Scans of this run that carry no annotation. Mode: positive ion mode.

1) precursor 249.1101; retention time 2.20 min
m/z|Relative (%)
249.108|100
240.079|8
238.080|6
229.197|5
228.100|5
228.065|7
227.877|5
227.147|9
225.095|7
225.035|9
216.070|8
215.961|6
213.049|6
203.139|4
202.049|5
195.037|5
187.037|3
174.999|4
165.880|10
165.057|6
163.054|8
160.037|6
158.940|5
143.049|6
140.027|13
136.074|9
134.108|7
133.974|4
86.091|8

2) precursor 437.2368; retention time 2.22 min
m/z|Relative (%)
437.236|100
435.225|1
435.202|1
433.528|2
431.207|1
430.861|2
423.674|1
417.272|1
408.268|1
408.090|1
404.191|1
404.163|1
402.716|2
378.250|1
375.179|2
375.153|1
361.145|1
359.165|1
346.092|2
325.115|2
306.177|1
304.747|1
303.148|2
271.081|2
263.108|1
262.102|1
231.107|1
228.088|1
226.184|1
211.081|2
210.112|10
205.098|2
181.095|1
153.056|2
148.039|1
128.066|1

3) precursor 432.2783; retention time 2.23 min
m/z|Relative (%)
432.275|79
430.237|16
430.131|6
416.262|23
415.255|100
415.188|8
412.156|10
411.007|6
395.138|6
373.125|10
353.240|7
298.147|5
277.096|6
273.090|6
271.144|6
269.127|7
235.182|5
228.121|7
228.100|7
227.095|8
213.069|6
205.043|6
203.137|11
195.084|6
180.081|8
177.108|9
167.076|8
163.062|8
158.115|6
157.095|5
154.942|6
136.059|5
133.085|30
127.041|5
120.086|6
89.058|19

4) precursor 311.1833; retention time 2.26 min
m/z|Relative (%)
311.182|100
309.130|11
302.146|7
296.216|7
295.068|7
293.183|13
288.149|11
279.797|8
279.099|8
272.103|11
265.178|7
265.154|15
259.165|7
255.118|7
253.136|8
249.129|9
240.099|7
239.111|12
234.102|8
229.036|7
228.028|9
220.102|11
202.106|8
201.039|10
197.032|13
191.081|8
175.131|8
175.114|9
166.101|7
162.042|7
157.102|8
139.038|8
131.046|8
130.049|15
126.024|11
125.097|7

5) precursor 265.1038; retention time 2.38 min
m/z|Relative (%)
265.106|100
255.194|7
251.078|4
249.146|3
249.026|5
247.068|8
241.920|3
240.970|6
238.074|5
235.948|6
232.089|4
225.137|5
223.069|2
223.035|5
213.113|6
213.000|5
207.111|4
205.071|5
202.072|7
199.109|4
190.045|5
189.125|5
188.110|6
187.079|7
181.068|4
174.042|5
171.065|4
155.005|5
149.057|5
129.100|5
120.082|5
110.069|5
100.074|6
86.095|5
83.048|5

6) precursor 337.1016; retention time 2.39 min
m/z|Relative (%)
337.104|100
335.176|31
335.112|24
331.070|17
327.136|13
320.099|12
319.143|13
318.095|21
314.288|13
290.089|14
290.068|17
280.080|12
271.100|16
269.122|21
254.044|12
242.061|13
226.146|17
224.100|25
215.100|13
204.108|17
197.104|15
193.123|12
188.991|12
176.035|12
173.094|14
169.080|17
167.945|15
146.994|14
137.068|15
120.080|21
112.088|40
110.072|23
101.025|12
100.037|17
84.081|33
82.068|13

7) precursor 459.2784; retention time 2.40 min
m/z|Relative (%)
459.279|100
457.254|10
457.198|14
457.153|9
440.210|9
438.159|10
416.257|8
410.070|7
392.677|7
371.231|9
361.680|9
357.216|6
327.195|8
285.076|7
284.165|8
283.176|6
268.046|6
265.157|8
240.110|6
236.160|7
229.153|6
222.107|6
221.139|16
217.132|10
215.134|6
211.131|9
197.071|7
177.111|30
173.126|6
133.087|32
132.104|8
109.037|7
107.048|10
89.062|22
87.043|10
86.097|10

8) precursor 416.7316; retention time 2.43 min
m/z|Relative (%)
416.730|100
415.182|23
415.157|18
415.111|13
414.220|10
414.193|7
414.162|8
405.803|9
393.034|7
388.730|6
386.227|7
379.715|6
373.094|10
355.958|7
334.227|6
333.196|14
327.163|6
300.108|7
285.137|7
284.170|10
278.108|6
255.184|7
243.144|6
234.111|10
206.088|7
203.113|7
198.074|6
187.111|13
184.096|8
159.110|11
159.086|8
159.047|11
127.021|6
121.067|11
107.047|6
86.098|10

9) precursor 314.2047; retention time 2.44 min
m/z|Relative (%)
314.207|100
312.184|20
312.095|10
301.088|9
297.206|9
295.097|11
283.035|10
274.060|10
269.106|26
257.172|11
252.076|10
251.088|19
231.130|12
229.098|9
228.121|12
225.074|21
209.081|14
188.058|9
184.120|11
179.073|25
178.087|10
172.111|12
170.114|9
167.070|18
166.096|10
163.045|10
152.061|23
151.076|9
149.059|26
141.103|10
137.053|9
136.079|9
130.089|12
123.043|15
112.078|19
110.070|10

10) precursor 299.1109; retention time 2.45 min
m/z|Relative (%)
299.108|100
297.213|5
297.124|5
297.100|5
296.008|4
281.127|5
278.118|4
277.181|5
275.134|6
274.061|4
268.081|5
263.729|4
257.237|4
252.312|4
236.016|4
231.009|4
219.084|4
218.152|4
215.107|5
208.066|4
201.923|5
173.047|4
161.090|4
154.018|4
153.093|4
152.068|9
149.029|5
148.112|10
147.116|4
144.072|4
129.048|4
121.084|5
118.066|5
112.075|5
107.038|6

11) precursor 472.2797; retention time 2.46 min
m/z|Relative (%)
472.282|100
470.303|5
470.222|3
469.862|2
463.779|2
457.271|2
456.259|3
455.259|4
401.212|2
355.671|2
324.233|4
307.206|3
306.210|3
294.221|4
277.192|7
276.206|6
253.163|2
251.125|2
244.090|2
236.130|14
235.901|2
235.138|4
223.146|2
221.120|2
220.130|2
207.126|4
206.119|24
205.133|4
188.093|2
187.144|3
179.072|3
137.061|6
136.074|2
130.074|2
110.077|2
86.096|2

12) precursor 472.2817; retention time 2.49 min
m/z|Relative (%)
472.280|100
470.303|8
470.263|8
470.211|9
470.140|4
457.160|4
455.263|13
453.214|5
437.258|4
408.305|4
406.187|5
397.076|5
389.449|5
323.103|4
307.201|7
306.218|6
300.035|4
277.193|4
276.203|5
268.164|5
255.127|5
249.148|5
237.130|5
236.132|19
208.078|4
206.118|26
205.135|10
199.073|4
193.087|5
189.086|4
177.050|4
170.187|4
157.014|5
137.058|11
136.081|7
120.078|6

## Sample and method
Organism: Mus musculus
Acquired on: maXis
Preparation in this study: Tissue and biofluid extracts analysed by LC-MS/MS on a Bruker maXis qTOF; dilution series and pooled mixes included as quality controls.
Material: feces
Dataset: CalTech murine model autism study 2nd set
